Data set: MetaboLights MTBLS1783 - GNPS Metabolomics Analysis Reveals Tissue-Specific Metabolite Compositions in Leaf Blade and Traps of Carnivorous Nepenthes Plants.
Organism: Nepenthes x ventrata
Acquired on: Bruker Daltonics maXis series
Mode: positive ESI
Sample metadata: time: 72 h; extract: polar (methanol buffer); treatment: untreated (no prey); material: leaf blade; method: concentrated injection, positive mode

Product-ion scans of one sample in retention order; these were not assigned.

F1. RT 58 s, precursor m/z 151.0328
productMz = np.array([82.013, 100.023, 105.003, 110.008, 118.037, 123.014, 124.015, 128.019, 146.031, 147.031])
relInt = np.array([39, 35, 90, 32, 73, 85, 31, 84, 100, 22])

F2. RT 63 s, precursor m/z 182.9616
productMz = np.array([96.972, 108.962, 109.962, 126.972, 140.962, 144.982, 153.010, 162.994, 163.996, 164.989])
relInt = np.array([22, 100, 39, 60, 34, 22, 40, 67, 17, 30])

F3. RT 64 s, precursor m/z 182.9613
productMz = np.array([86.993, 96.971, 108.961, 110.959, 116.989, 126.971, 153.009, 162.994, 163.995, 164.989])
relInt = np.array([22, 24, 66, 18, 21, 31, 23, 100, 43, 30])

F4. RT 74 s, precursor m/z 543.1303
productMz = np.array([90.977, 106.950, 122.925, 124.922, 158.962, 178.965, 226.954, 228.990, 363.000, 543.136])
relInt = np.array([22, 11, 17, 14, 12, 9, 24, 11, 10, 100])

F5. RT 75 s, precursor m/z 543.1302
productMz = np.array([122.924, 204.921, 225.037, 248.947, 320.016, 360.928, 381.079, 442.888, 499.068, 543.134])
relInt = np.array([8, 6, 5, 4, 4, 5, 5, 5, 5, 100])

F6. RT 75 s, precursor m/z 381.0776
productMz = np.array([108.948, 174.940, 175.050, 201.015, 219.029, 240.025, 244.991, 261.034, 268.967, 381.080])
relInt = np.array([7, 5, 6, 11, 6, 8, 5, 5, 5, 100])

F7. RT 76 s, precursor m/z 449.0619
productMz = np.array([76.996, 185.003, 203.051, 240.997, 287.000, 287.999, 365.103, 366.112, 381.079, 403.060])
relInt = np.array([12, 13, 33, 14, 15, 11, 40, 20, 100, 16])

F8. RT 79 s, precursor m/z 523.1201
productMz = np.array([104.992, 120.987, 162.997, 181.008, 185.043, 203.053, 241.017, 354.104, 365.106, 366.111])
relInt = np.array([8, 10, 14, 100, 12, 17, 9, 13, 65, 11])

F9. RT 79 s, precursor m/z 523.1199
productMz = np.array([162.999, 181.008, 203.053, 241.018, 271.030, 273.082, 354.108, 365.104, 366.107, 425.118])
relInt = np.array([11, 100, 34, 15, 7, 25, 8, 75, 18, 7])

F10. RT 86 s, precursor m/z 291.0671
productMz = np.array([73.029, 101.006, 115.037, 127.992, 143.017, 147.029, 157.071, 175.050, 202.977, 291.070])
relInt = np.array([18, 13, 13, 14, 11, 12, 12, 11, 10, 100])

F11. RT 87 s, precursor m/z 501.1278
productMz = np.array([143.017, 155.019, 159.011, 167.019, 227.041, 245.051, 246.052, 275.060, 499.113, 501.131])
relInt = np.array([29, 58, 33, 52, 30, 100, 34, 58, 30, 67])

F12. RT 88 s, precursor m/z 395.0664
productMz = np.array([101.009, 111.005, 131.019, 139.015, 141.038, 169.035, 187.046, 199.047, 275.024, 287.025])
relInt = np.array([55, 32, 35, 30, 28, 100, 28, 30, 75, 41])

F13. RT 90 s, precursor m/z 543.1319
productMz = np.array([158.990, 168.974, 187.019, 216.980, 250.023, 259.998, 351.108, 381.084, 382.014, 543.134])
relInt = np.array([7, 4, 6, 5, 5, 5, 5, 5, 5, 100])

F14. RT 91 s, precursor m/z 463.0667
productMz = np.array([180.974, 185.029, 198.984, 200.985, 222.984, 240.993, 283.010, 301.013, 303.015, 463.071])
relInt = np.array([100, 14, 33, 14, 19, 18, 25, 51, 18, 23])

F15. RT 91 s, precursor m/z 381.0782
productMz = np.array([115.955, 125.007, 131.955, 134.992, 189.010, 201.014, 206.952, 219.027, 347.702, 381.080])
relInt = np.array([11, 9, 8, 9, 10, 13, 10, 11, 9, 100])

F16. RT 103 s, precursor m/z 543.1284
productMz = np.array([145.969, 154.952, 175.976, 227.080, 237.966, 257.986, 290.057, 329.129, 381.083, 543.135])
relInt = np.array([12, 10, 8, 8, 10, 8, 11, 9, 8, 100])

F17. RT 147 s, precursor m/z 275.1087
productMz = np.array([68.049, 69.034, 75.055, 85.027, 114.056, 126.054, 138.057, 144.959, 213.052, 275.111])
relInt = np.array([7, 14, 10, 14, 13, 14, 10, 7, 9, 100])

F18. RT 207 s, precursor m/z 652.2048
productMz = np.array([139.039, 163.036, 245.046, 271.063, 283.060, 287.055, 300.059, 301.072, 439.103, 591.148])
relInt = np.array([100, 10, 20, 10, 21, 44, 10, 11, 15, 40])

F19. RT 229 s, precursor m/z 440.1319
productMz = np.array([115.853, 123.044, 123.064, 150.054, 151.061, 153.019, 233.046, 288.088, 403.105, 440.137])
relInt = np.array([10, 14, 9, 100, 14, 9, 11, 14, 11, 18])

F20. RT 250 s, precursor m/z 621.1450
productMz = np.array([123.043, 127.038, 163.037, 165.018, 173.058, 187.044, 247.057, 289.070, 301.032, 459.098])
relInt = np.array([21, 100, 34, 19, 23, 21, 56, 49, 23, 29])

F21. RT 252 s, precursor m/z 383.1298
productMz = np.array([62.059, 139.110, 155.050, 167.072, 173.054, 185.160, 254.051, 319.030, 363.105, 383.130])
relInt = np.array([6, 5, 5, 12, 6, 7, 6, 5, 6, 100])

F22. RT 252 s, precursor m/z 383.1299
productMz = np.array([87.007, 128.827, 130.062, 131.048, 186.113, 226.083, 231.025, 277.139, 280.011, 383.130])
relInt = np.array([7, 7, 8, 6, 7, 7, 9, 6, 6, 100])

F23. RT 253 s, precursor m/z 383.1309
productMz = np.array([123.018, 125.093, 152.059, 187.037, 195.041, 199.060, 227.059, 245.074, 250.000, 383.131])
relInt = np.array([7, 10, 6, 5, 5, 9, 6, 9, 5, 100])

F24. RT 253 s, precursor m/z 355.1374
productMz = np.array([91.056, 119.086, 130.072, 132.056, 147.080, 148.085, 175.076, 176.077, 193.087, 194.087])
relInt = np.array([6, 11, 6, 13, 57, 10, 71, 11, 100, 13])

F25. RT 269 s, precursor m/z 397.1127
productMz = np.array([106.054, 133.146, 135.038, 189.054, 189.104, 190.057, 191.056, 217.050, 218.053, 235.059])
relInt = np.array([9, 8, 7, 100, 8, 20, 8, 92, 18, 51])

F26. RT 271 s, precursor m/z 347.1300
productMz = np.array([85.027, 91.041, 97.029, 109.078, 116.985, 130.063, 145.049, 149.061, 180.084, 347.132])
relInt = np.array([18, 10, 10, 10, 9, 11, 20, 15, 10, 100])

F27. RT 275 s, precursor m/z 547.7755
productMz = np.array([86.096, 87.098, 110.068, 132.066, 162.056, 199.182, 227.174, 245.111, 342.164, 346.149])
relInt = np.array([100, 12, 13, 13, 9, 32, 23, 22, 15, 9])

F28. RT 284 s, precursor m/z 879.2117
productMz = np.array([139.039, 247.061, 257.045, 287.054, 301.068, 419.077, 437.092, 449.081, 589.129, 590.141])
relInt = np.array([26, 23, 25, 100, 25, 59, 34, 24, 22, 17])

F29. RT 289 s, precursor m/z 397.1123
productMz = np.array([85.030, 151.039, 162.064, 190.063, 191.071, 193.050, 217.051, 235.060, 236.065, 395.130])
relInt = np.array([4, 12, 4, 9, 4, 11, 8, 100, 21, 4])

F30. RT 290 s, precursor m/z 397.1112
productMz = np.array([121.065, 151.040, 161.059, 190.063, 191.068, 193.048, 217.049, 235.060, 236.063, 395.130])
relInt = np.array([3, 12, 6, 10, 7, 8, 5, 100, 10, 3])
